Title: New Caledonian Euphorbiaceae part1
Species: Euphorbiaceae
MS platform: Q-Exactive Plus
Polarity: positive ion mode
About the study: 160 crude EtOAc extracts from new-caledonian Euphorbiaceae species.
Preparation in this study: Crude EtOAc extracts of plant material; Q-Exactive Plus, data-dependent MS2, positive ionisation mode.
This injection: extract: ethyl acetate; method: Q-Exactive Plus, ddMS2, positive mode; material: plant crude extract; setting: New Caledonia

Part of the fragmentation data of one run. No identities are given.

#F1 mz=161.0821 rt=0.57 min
161.082 Th, 100 / 134.071 Th, 29 / 121.063 Th, 31 / 120.056 Th, 90 / 119.061 Th, 12 / 96.045 Th, 12 / 95.061 Th, 6 / 94.084 Th, 5 / 94.040 Th, 7 / 93.045 Th, 73 / 92.050 Th, 6 / 79.030 Th, 7 / 69.046 Th, 5 / 68.050 Th, 22

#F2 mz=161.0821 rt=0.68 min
161.082 Th, 100 / 134.072 Th, 25 / 121.064 Th, 32 / 120.056 Th, 84 / 119.061 Th, 20 / 111.056 Th, 7 / 96.045 Th, 18 / 95.061 Th, 11 / 94.041 Th, 6 / 93.045 Th, 60 / 92.050 Th, 7 / 79.030 Th, 8 / 68.050 Th, 38 / 67.030 Th, 5 / 54.034 Th, 9

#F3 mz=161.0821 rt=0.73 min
161.082 Th, 100 / 134.071 Th, 22 / 121.064 Th, 26 / 120.056 Th, 78 / 119.061 Th, 11 / 116.979 Th, 5 / 111.056 Th, 5 / 96.045 Th, 22 / 95.061 Th, 9 / 93.045 Th, 53 / 92.050 Th, 7 / 79.030 Th, 6 / 69.045 Th, 7 / 68.050 Th, 27 / 65.015 Th, 4 / 54.034 Th, 11

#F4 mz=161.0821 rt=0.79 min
161.082 Th, 100 / 134.072 Th, 17 / 121.064 Th, 32 / 120.056 Th, 72 / 119.061 Th, 16 / 111.056 Th, 6 / 108.056 Th, 5 / 107.061 Th, 5 / 96.045 Th, 19 / 95.061 Th, 21 / 93.045 Th, 53 / 92.050 Th, 5 / 89.997 Th, 3 / 79.030 Th, 9 / 69.045 Th, 4 / 68.050 Th, 35 / 67.030 Th, 8 / 64.907 Th, 7 / 64.904 Th, 8 / 54.035 Th, 15

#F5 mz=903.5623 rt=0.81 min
825.528 Th, 12 / 703.346 Th, 6 / 635.283 Th, 23 / 625.262 Th, 17 / 607.257 Th, 14 / 606.283 Th, 29 / 593.274 Th, 15 / 591.257 Th, 10 / 576.269 Th, 9 / 575.267 Th, 43 / 565.238 Th, 6 / 548.267 Th, 11 / 547.258 Th, 36 / 546.220 Th, 12 / 545.212 Th, 7 / 534.259 Th, 8 / 533.254 Th, 37 / 531.235 Th, 10 / 529.219 Th, 11 / 521.252 Th, 8 / 520.243 Th, 49 / 519.236 Th, 89 / 518.225 Th, 8 / 516.250 Th, 6 / 515.243 Th, 25 / 505.219 Th, 28 / 503.239 Th, 6 / 501.226 Th, 6 / 493.254 Th, 14 / 492.250 Th, 70 / 487.254 Th, 13 / 474.238 Th, 8 / 473.232 Th, 33 / 461.229 Th, 31 / 460.223 Th, 100 / 459.215 Th, 38

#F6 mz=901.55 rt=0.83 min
623.250 Th, 3 / 606.240 Th, 4 / 605.239 Th, 13 / 574.217 Th, 6 / 573.213 Th, 27 / 563.229 Th, 7 / 562.219 Th, 4 / 555.202 Th, 8 / 546.221 Th, 22 / 545.218 Th, 100 / 535.234 Th, 6 / 530.227 Th, 6 / 529.223 Th, 26 / 527.208 Th, 5 / 518.229 Th, 7 / 517.223 Th, 21 / 501.237 Th, 4 / 500.212 Th, 5 / 499.212 Th, 24 / 473.197 Th, 3 / 69.070 Th, 5

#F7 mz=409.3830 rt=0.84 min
409.384 Th, 10 / 285.257 Th, 6 / 271.242 Th, 12 / 259.242 Th, 7 / 257.226 Th, 9 / 243.210 Th, 6 / 231.210 Th, 14 / 217.195 Th, 8 / 203.179 Th, 11 / 191.179 Th, 11 / 189.163 Th, 7 / 177.164 Th, 10 / 175.148 Th, 10 / 163.148 Th, 13 / 161.132 Th, 15 / 149.132 Th, 27 / 147.117 Th, 14 / 137.132 Th, 67 / 135.117 Th, 26 / 133.101 Th, 13 / 123.117 Th, 37 / 121.101 Th, 34 / 119.086 Th, 12 / 111.117 Th, 12 / 109.101 Th, 60 / 107.086 Th, 22 / 105.070 Th, 9 / 97.101 Th, 7 / 95.086 Th, 100 / 93.070 Th, 8 / 83.086 Th, 13 / 81.070 Th, 54 / 69.070 Th, 21 / 67.055 Th, 8 / 57.071 Th, 8 / 55.055 Th, 7

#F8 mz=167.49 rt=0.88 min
157.011 Th, 21 / 152.966 Th, 4 / 152.930 Th, 32 / 150.951 Th, 17 / 149.944 Th, 3 / 144.988 Th, 4 / 143.967 Th, 5 / 141.016 Th, 3 / 139.000 Th, 3 / 134.956 Th, 11 / 134.920 Th, 100 / 124.989 Th, 6 / 123.991 Th, 7 / 117.960 Th, 5 / 116.909 Th, 16 / 115.984 Th, 9 / 114.986 Th, 9 / 108.017 Th, 3 / 102.948 Th, 4 / 90.948 Th, 16 / 89.940 Th, 7 / 81.017 Th, 4 / 79.022 Th, 54 / 78.014 Th, 29 / 72.938 Th, 8 / 71.930 Th, 11 / 62.991 Th, 16 / 62.019 Th, 8 / 61.011 Th, 21

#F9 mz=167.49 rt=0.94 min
157.011 Th, 37 / 152.966 Th, 4 / 152.930 Th, 35 / 150.951 Th, 17 / 149.023 Th, 3 / 144.988 Th, 3 / 143.967 Th, 6 / 141.016 Th, 6 / 139.000 Th, 5 / 134.956 Th, 11 / 134.920 Th, 100 / 124.990 Th, 4 / 123.992 Th, 6 / 116.909 Th, 17 / 115.984 Th, 5 / 114.986 Th, 9 / 109.065 Th, 3 / 108.959 Th, 3 / 108.017 Th, 3 / 107.951 Th, 4 / 107.086 Th, 4 / 102.948 Th, 4 / 90.948 Th, 16 / 89.940 Th, 7 / 79.022 Th, 56 / 78.014 Th, 29 / 72.938 Th, 10 / 71.930 Th, 13 / 62.991 Th, 17 / 62.019 Th, 6 / 61.011 Th, 26 / 55.935 Th, 3

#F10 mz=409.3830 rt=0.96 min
409.382 Th, 6 / 392.817 Th, 5 / 271.242 Th, 7 / 229.196 Th, 7 / 215.180 Th, 10 / 203.179 Th, 9 / 191.932 Th, 5 / 191.180 Th, 6 / 175.148 Th, 6 / 166.073 Th, 10 / 163.149 Th, 11 / 161.133 Th, 10 / 149.133 Th, 24 / 147.116 Th, 6 / 137.133 Th, 85 / 135.117 Th, 28 / 133.102 Th, 6 / 123.117 Th, 30 / 121.101 Th, 34 / 119.086 Th, 8 / 111.117 Th, 7 / 110.105 Th, 7 / 109.102 Th, 60 / 107.086 Th, 24 / 97.101 Th, 8 / 95.086 Th, 100 / 93.070 Th, 6 / 81.070 Th, 70 / 69.070 Th, 8 / 57.071 Th, 7

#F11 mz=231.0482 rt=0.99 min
231.048 Th, 18 / 148.970 Th, 6 / 131.118 Th, 4 / 114.091 Th, 22 / 85.980 Th, 100 / 61.011 Th, 5

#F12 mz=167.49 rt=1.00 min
157.011 Th, 49 / 152.967 Th, 4 / 152.930 Th, 38 / 150.951 Th, 14 / 149.943 Th, 3 / 149.096 Th, 3 / 149.023 Th, 4 / 143.967 Th, 6 / 141.016 Th, 9 / 139.075 Th, 3 / 139.000 Th, 6 / 137.943 Th, 3 / 134.956 Th, 7 / 134.920 Th, 100 / 124.990 Th, 5 / 123.991 Th, 4 / 123.044 Th, 4 / 116.909 Th, 16 / 115.984 Th, 4 / 114.986 Th, 6 / 109.065 Th, 3 / 108.017 Th, 4 / 107.951 Th, 3 / 107.086 Th, 5 / 102.948 Th, 5 / 93.070 Th, 4 / 90.948 Th, 17 / 89.940 Th, 5 / 88.953 Th, 4 / 79.022 Th, 52 / 78.014 Th, 25 / 72.938 Th, 9 / 71.930 Th, 11 / 62.991 Th, 13 / 62.019 Th, 5 / 61.011 Th, 27

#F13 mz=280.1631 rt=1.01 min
280.163 Th, 100 / 149.023 Th, 25 / 103.130 Th, 2 / 61.011 Th, 4

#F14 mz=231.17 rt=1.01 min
214.144 Th, 6 / 213.160 Th, 12 / 131.118 Th, 20 / 115.095 Th, 5 / 114.091 Th, 100 / 101.060 Th, 4 / 85.980 Th, 15 / 55.055 Th, 5

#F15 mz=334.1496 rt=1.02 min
220.743 Th, 4 / 145.049 Th, 5 / 138.063 Th, 4 / 137.060 Th, 100 / 127.039 Th, 5 / 85.029 Th, 31

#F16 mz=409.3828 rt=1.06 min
373.941 Th, 4 / 271.243 Th, 7 / 231.211 Th, 7 / 229.193 Th, 5 / 217.195 Th, 6 / 213.938 Th, 4 / 205.195 Th, 5 / 191.179 Th, 4 / 189.164 Th, 5 / 177.163 Th, 6 / 175.147 Th, 8 / 166.072 Th, 19 / 163.148 Th, 8 / 149.133 Th, 25 / 147.117 Th, 9 / 137.132 Th, 62 / 135.117 Th, 21 / 133.101 Th, 8 / 123.117 Th, 27 / 121.101 Th, 20 / 114.055 Th, 4 / 109.101 Th, 44 / 107.085 Th, 20 / 95.086 Th, 100 / 93.070 Th, 9 / 83.086 Th, 5 / 81.070 Th, 50 / 69.070 Th, 15 / 68.089 Th, 3 / 67.055 Th, 6

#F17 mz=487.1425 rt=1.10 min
487.142 Th, 100 / 340.063 Th, 5 / 332.212 Th, 4 / 317.085 Th, 17 / 185.137 Th, 4 / 179.961 Th, 5 / 176.879 Th, 4 / 102.092 Th, 6 / 81.889 Th, 4

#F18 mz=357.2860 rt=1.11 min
357.286 Th, 48 / 341.262 Th, 5 / 340.259 Th, 38 / 339.276 Th, 12 / 322.248 Th, 11 / 244.202 Th, 61 / 228.179 Th, 6 / 227.175 Th, 100 / 226.191 Th, 9 / 209.165 Th, 23 / 131.118 Th, 32 / 115.095 Th, 3 / 114.092 Th, 91 / 113.108 Th, 5 / 96.081 Th, 16 / 65.042 Th, 4

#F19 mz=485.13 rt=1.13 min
485.127 Th, 100 / 439.019 Th, 4 / 353.084 Th, 13 / 318.086 Th, 4 / 317.084 Th, 74 / 191.031 Th, 12 / 190.024 Th, 6 / 102.092 Th, 38 / 63.906 Th, 44

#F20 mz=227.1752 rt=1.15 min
227.175 Th, 100 / 210.168 Th, 1 / 209.165 Th, 13 / 167.004 Th, 9 / 166.008 Th, 1 / 165.007 Th, 1 / 150.951 Th, 2 / 139.009 Th, 3 / 115.095 Th, 1 / 115.075 Th, 1 / 114.092 Th, 18 / 113.107 Th, 7 / 96.081 Th, 29 / 81.070 Th, 2 / 79.055 Th, 1 / 69.070 Th, 3 / 61.011 Th, 3

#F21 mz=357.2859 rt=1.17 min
357.286 Th, 46 / 341.263 Th, 4 / 340.259 Th, 31 / 339.275 Th, 11 / 322.248 Th, 13 / 244.202 Th, 57 / 228.179 Th, 7 / 227.175 Th, 100 / 226.191 Th, 8 / 209.164 Th, 22 / 131.118 Th, 33 / 115.095 Th, 3 / 114.091 Th, 93 / 113.107 Th, 5 / 96.081 Th, 13

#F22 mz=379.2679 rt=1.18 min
379.268 Th, 100 / 272.867 Th, 1 / 171.002 Th, 1 / 154.186 Th, 1 / 96.926 Th, 1 / 64.017 Th, 4 / 64.013 Th, 14

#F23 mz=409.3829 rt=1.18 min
325.737 Th, 5 / 310.205 Th, 5 / 271.241 Th, 7 / 266.185 Th, 5 / 259.240 Th, 6 / 231.211 Th, 19 / 229.196 Th, 7 / 217.196 Th, 7 / 205.195 Th, 6 / 203.179 Th, 9 / 201.164 Th, 5 / 200.230 Th, 4 / 189.164 Th, 6 / 177.164 Th, 9 / 163.148 Th, 11 / 161.133 Th, 10 / 149.866 Th, 4 / 149.133 Th, 17 / 147.117 Th, 5 / 138.136 Th, 5 / 137.133 Th, 62 / 135.117 Th, 26 / 133.101 Th, 9 / 123.117 Th, 30 / 121.101 Th, 24 / 109.101 Th, 46 / 107.086 Th, 23 / 95.086 Th, 100 / 83.086 Th, 6 / 81.070 Th, 52 / 69.071 Th, 5 / 67.055 Th, 4

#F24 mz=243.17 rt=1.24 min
208.133 Th, 4 / 131.118 Th, 14 / 115.095 Th, 5 / 114.091 Th, 100 / 113.060 Th, 27 / 85.065 Th, 39

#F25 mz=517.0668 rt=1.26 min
362.008 Th, 5 / 346.012 Th, 4 / 345.001 Th, 12 / 343.997 Th, 100 / 342.990 Th, 7 / 334.014 Th, 11 / 328.002 Th, 3 / 325.987 Th, 8 / 316.002 Th, 11 / 314.994 Th, 16 / 301.987 Th, 5 / 289.985 Th, 7 / 277.987 Th, 8 / 266.994 Th, 5 / 265.986 Th, 10 / 264.979 Th, 37 / 261.992 Th, 6 / 252.979 Th, 14 / 251.971 Th, 16 / 246.992 Th, 7 / 241.987 Th, 6 / 237.957 Th, 9 / 235.976 Th, 13 / 228.980 Th, 4 / 223.977 Th, 10 / 212.984 Th, 5 / 210.968 Th, 7 / 205.966 Th, 3 / 163.038 Th, 3 / 139.039 Th, 4 / 123.044 Th, 8 / 63.974 Th, 9 / 63.971 Th, 6

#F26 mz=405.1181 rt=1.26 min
303.087 Th, 3 / 285.076 Th, 11 / 235.060 Th, 16 / 217.050 Th, 13 / 205.050 Th, 23 / 193.050 Th, 3 / 189.055 Th, 6 / 177.055 Th, 5 / 175.039 Th, 7 / 165.055 Th, 12 / 163.039 Th, 33 / 151.039 Th, 10 / 147.044 Th, 19 / 139.039 Th, 24 / 124.048 Th, 4 / 123.044 Th, 100

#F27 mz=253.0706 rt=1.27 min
236.064 Th, 3 / 235.060 Th, 50 / 218.054 Th, 7 / 217.049 Th, 91 / 205.050 Th, 93 / 193.049 Th, 26 / 192.962 Th, 9 / 189.055 Th, 71 / 177.055 Th, 41 / 175.039 Th, 16 / 165.055 Th, 26 / 163.039 Th, 11 / 161.060 Th, 14 / 152.042 Th, 4 / 151.039 Th, 100 / 149.059 Th, 9 / 147.044 Th, 9 / 140.043 Th, 3 / 139.039 Th, 80 / 137.060 Th, 4 / 121.028 Th, 16 / 107.050 Th, 4 / 97.029 Th, 11 / 55.018 Th, 10

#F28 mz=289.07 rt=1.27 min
205.049 Th, 5 / 163.039 Th, 33 / 151.039 Th, 5 / 145.028 Th, 4 / 139.039 Th, 21 / 124.047 Th, 4 / 123.044 Th, 100

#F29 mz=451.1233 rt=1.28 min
451.121 Th, 26 / 449.211 Th, 7 / 309.075 Th, 30 / 301.071 Th, 11 / 288.009 Th, 6 / 285.076 Th, 42 / 281.080 Th, 9 / 267.065 Th, 12 / 257.082 Th, 14 / 249.038 Th, 14 / 239.070 Th, 25 / 233.044 Th, 6 / 231.029 Th, 34 / 223.749 Th, 6 / 219.028 Th, 11 / 195.029 Th, 48 / 183.028 Th, 12 / 182.189 Th, 7 / 179.034 Th, 9 / 177.018 Th, 15 / 173.023 Th, 9 / 165.018 Th, 30 / 139.040 Th, 7 / 108.053 Th, 6 / 107.049 Th, 100 / 103.039 Th, 8 / 69.083 Th, 6 / 53.894 Th, 7

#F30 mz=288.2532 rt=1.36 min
288.253 Th, 39 / 202.180 Th, 25 / 184.169 Th, 4 / 128.107 Th, 4 / 123.117 Th, 4 / 123.044 Th, 6 / 102.092 Th, 100 / 85.065 Th, 5 / 69.070 Th, 10 / 62.061 Th, 14

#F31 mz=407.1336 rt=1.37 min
357.094 Th, 3 / 253.832 Th, 3 / 193.049 Th, 19 / 183.064 Th, 4 / 181.049 Th, 4 / 179.069 Th, 7 / 178.062 Th, 55 / 177.055 Th, 35 / 166.061 Th, 4 / 165.054 Th, 27 / 163.038 Th, 19 / 154.058 Th, 4 / 153.054 Th, 100 / 149.059 Th, 4 / 149.023 Th, 4 / 147.044 Th, 36 / 146.036 Th, 14 / 137.132 Th, 3 / 137.060 Th, 42 / 131.049 Th, 4 / 125.060 Th, 29 / 109.101 Th, 3

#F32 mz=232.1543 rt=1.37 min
214.143 Th, 25 / 132.102 Th, 16 / 115.095 Th, 4 / 115.076 Th, 3 / 114.091 Th, 100 / 101.060 Th, 5 / 96.081 Th, 4 / 69.070 Th, 3 / 55.055 Th, 5

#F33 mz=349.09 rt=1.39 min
255.829 Th, 19 / 191.024 Th, 18 / 187.036 Th, 29 / 185.042 Th, 100 / 171.011 Th, 19 / 164.927 Th, 16 / 141.181 Th, 18 / 114.091 Th, 22 / 79.021 Th, 21

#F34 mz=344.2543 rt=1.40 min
327.226 Th, 11 / 326.243 Th, 16 / 244.202 Th, 14 / 228.159 Th, 12 / 227.175 Th, 36 / 214.143 Th, 4 / 131.118 Th, 20 / 115.095 Th, 3 / 114.091 Th, 100 / 96.081 Th, 6 / 89.060 Th, 5

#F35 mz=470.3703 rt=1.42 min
470.370 Th, 55 / 454.346 Th, 4 / 453.343 Th, 28 / 452.359 Th, 24 / 435.333 Th, 6 / 358.289 Th, 8 / 357.286 Th, 55 / 341.262 Th, 5 / 340.259 Th, 46 / 339.276 Th, 15 / 323.253 Th, 5 / 322.249 Th, 35 / 245.206 Th, 4 / 244.202 Th, 53 / 228.179 Th, 7 / 228.160 Th, 16 / 227.175 Th, 95 / 226.191 Th, 22 / 210.169 Th, 4 / 210.149 Th, 4 / 209.165 Th, 47 / 131.118 Th, 19 / 115.095 Th, 5 / 114.091 Th, 100 / 113.107 Th, 8 / 96.081 Th, 20 / 64.914 Th, 4

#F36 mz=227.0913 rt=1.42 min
227.091 Th, 3 / 209.081 Th, 15 / 182.053 Th, 8 / 181.085 Th, 4 / 181.049 Th, 100 / 167.004 Th, 10 / 166.008 Th, 4 / 156.074 Th, 3 / 155.070 Th, 39 / 140.047 Th, 39 / 139.009 Th, 3 / 123.044 Th, 9 / 114.091 Th, 11 / 96.081 Th, 8 / 73.029 Th, 41 / 55.018 Th, 4

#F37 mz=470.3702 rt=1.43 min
470.370 Th, 40 / 454.346 Th, 9 / 453.345 Th, 22 / 452.359 Th, 14 / 435.334 Th, 4 / 358.289 Th, 17 / 357.286 Th, 45 / 341.264 Th, 11 / 340.258 Th, 36 / 339.275 Th, 11 / 323.253 Th, 9 / 322.248 Th, 28 / 245.205 Th, 7 / 244.202 Th, 43 / 228.179 Th, 16 / 228.159 Th, 13 / 227.175 Th, 79 / 226.191 Th, 18 / 210.168 Th, 7 / 209.165 Th, 45 / 131.118 Th, 19 / 115.095 Th, 9 / 114.091 Th, 100 / 113.107 Th, 9 / 96.081 Th, 23 / 69.070 Th, 3

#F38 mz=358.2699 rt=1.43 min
358.270 Th, 20 / 341.242 Th, 16 / 340.259 Th, 12 / 322.249 Th, 5 / 245.186 Th, 31 / 229.162 Th, 4 / 228.159 Th, 59 / 227.175 Th, 39 / 209.165 Th, 13 / 132.102 Th, 11 / 131.118 Th, 5 / 115.095 Th, 3 / 114.092 Th, 100 / 113.107 Th, 3 / 96.081 Th, 11

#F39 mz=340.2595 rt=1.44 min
340.258 Th, 66 / 323.250 Th, 4 / 322.248 Th, 29 / 228.159 Th, 9 / 227.175 Th, 50 / 226.191 Th, 11 / 210.167 Th, 7 / 209.165 Th, 100 / 115.095 Th, 4 / 115.075 Th, 4 / 114.092 Th, 97 / 113.108 Th, 32 / 97.065 Th, 4 / 96.081 Th, 82 / 79.054 Th, 4 / 69.070 Th, 15

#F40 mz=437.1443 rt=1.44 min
249.076 Th, 9 / 231.065 Th, 14 / 207.065 Th, 7 / 205.050 Th, 18 / 189.054 Th, 5 / 181.049 Th, 16 / 177.055 Th, 4 / 165.055 Th, 24 / 163.039 Th, 25 / 151.039 Th, 7 / 149.023 Th, 4 / 147.044 Th, 22 / 139.039 Th, 100 / 129.055 Th, 6 / 124.047 Th, 3 / 123.044 Th, 85 / 85.029 Th, 71 / 75.045 Th, 6 / 71.050 Th, 66 / 69.034 Th, 6 / 57.034 Th, 9
